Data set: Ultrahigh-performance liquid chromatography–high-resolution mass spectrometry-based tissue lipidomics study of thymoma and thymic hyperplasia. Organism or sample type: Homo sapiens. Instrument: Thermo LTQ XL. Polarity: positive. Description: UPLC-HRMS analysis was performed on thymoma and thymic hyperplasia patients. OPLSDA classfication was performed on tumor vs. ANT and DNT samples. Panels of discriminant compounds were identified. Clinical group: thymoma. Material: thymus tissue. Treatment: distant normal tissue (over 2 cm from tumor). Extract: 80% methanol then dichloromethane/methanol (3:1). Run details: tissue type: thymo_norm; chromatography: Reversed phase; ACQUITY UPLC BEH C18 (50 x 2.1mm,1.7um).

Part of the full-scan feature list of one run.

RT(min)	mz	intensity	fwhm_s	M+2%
3.24	464.429	9.6e3	9	-
3.26	132.101	1.0e5	9	-
3.29	774.525	1.1e4	11	-
3.29	888.554	1.0e4	12	-
3.31	445.366	1.7e4	10	-
3.31	698.496	9.8e3	7	-
3.31	536.501	9.5e3	11	-
3.31	756.514	8.1e3	13	-
3.39	488.392	1.9e4	9	-
3.40	415.356	9.4e4	9	2
3.40	434.374	8.4e4	17	3
3.40	516.424	6.6e4	9	-
3.40	776.578	6.2e4	10	8
3.42	433.366	6.1e4	8	-
3.44	151.096	1.1e4	57	-
3.48	143.154	1.0e4	74	-
3.48	122.096	7.9e3	73	-
3.50	174.160	8.0e4	27	-
3.51	431.351	7.3e4	8	-
3.51	145.169	7.1e4	25	-
3.51	383.362	7.3e3	10	-
3.53	476.408	4.9e4	9	-
3.55	842.587	9.5e3	15	-
3.57	490.423	1.5e4	10	-
3.62	774.526	1.1e4	11	-
3.64	824.577	2.1e4	24	-
3.64	195.122	1.8e4	164	-
3.64	141.113	1.4e4	124	-
3.66	100.111	2.4e4	240	-
3.68	730.499	1.2e4	15	-
3.68	802.519	1.1e4	16	-
3.70	126.054	1.2e4	218	-
3.70	673.525	1.0e4	10	-
3.71	118.086	1.0e5	7	-
3.73	556.528	7.5e3	10	-
3.75	113.107	5.2e4	234	-
3.77	125.107	2.5e4	227	-
3.77	110.059	1.8e4	255	-
3.77	419.350	8.1e3	10	-
3.82	115.122	4.8e4	162	-
3.82	756.514	7.2e3	13	-
3.88	111.091	3.7e4	249	-
3.88	324.216	2.4e4	70	-
3.88	784.582	1.2e4	8	-
3.90	530.345	1.6e4	69	-
3.90	268.300	8.0e3	19	-
3.92	168.123	1.2e4	148	-
3.92	214.089	1.1e4	87	-
3.92	822.561	7.9e3	13	-
3.94	358.367	2.6e4	79	-
3.95	886.537	7.9e3	23	-
3.97	330.336	2.8e4	135	-
3.99	670.466	9.6e4	8	5
3.99	429.404	6.6e4	65	-
4.01	668.544	7.6e3	10	-
4.01	720.514	7.2e3	9	-
4.05	798.563	7.1e4	15	-
4.05	678.564	1.0e4	8	-
4.08	109.075	7.8e3	12	-
4.14	121.122	7.5e4	34	-
4.14	802.519	9.4e3	22	-
4.15	279.159	7.2e4	312	-
4.15	556.528	6.2e4	6	3
4.15	469.363	2.5e4	7	-
4.17	893.757	4.2e4	7	14
4.17	464.408	1.8e4	7	-
4.17	915.738	1.7e4	7	19
4.21	776.562	7.3e3	9	-
4.22	121.122	9.5e4	5	-
4.22	816.572	3.1e4	12	-
4.22	431.336	2.1e4	8	-
4.22	476.389	1.4e4	9	-
4.22	431.330	1.4e4	8	-
4.26	906.753	7.1e4	6	14
4.26	453.333	5.1e4	7	-
4.26	878.720	2.1e4	6	19
4.26	499.387	1.2e4	9	-
4.26	469.306	7.5e3	8	-
4.26	432.364	7.3e3	8	-
4.27	532.470	1.4e4	8	-
4.27	502.423	1.2e4	9	-
4.27	492.403	1.2e4	10	-
4.29	121.122	9.0e4	31	-
4.29	820.593	1.0e4	18	-
4.29	196.787	9.2e3	16	-
4.31	785.587	8.0e3	10	-
4.34	890.569	1.0e4	9	-
4.34	427.356	8.5e3	11	-
4.36	784.581	1.6e4	10	-
4.36	814.556	9.9e3	9	-
4.36	916.585	8.7e3	9	-
4.38	196.784	8.0e3	21	-
4.38	942.844	7.6e3	8	23
4.39	512.519	1.7e4	8	-
4.39	528.533	1.5e4	7	-
4.45	824.577	2.1e4	11	-
4.45	719.567	1.1e4	16	-
4.46	118.086	9.7e4	11	-
4.46	735.562	1.1e4	11	-
4.48	776.566	1.1e4	8	-
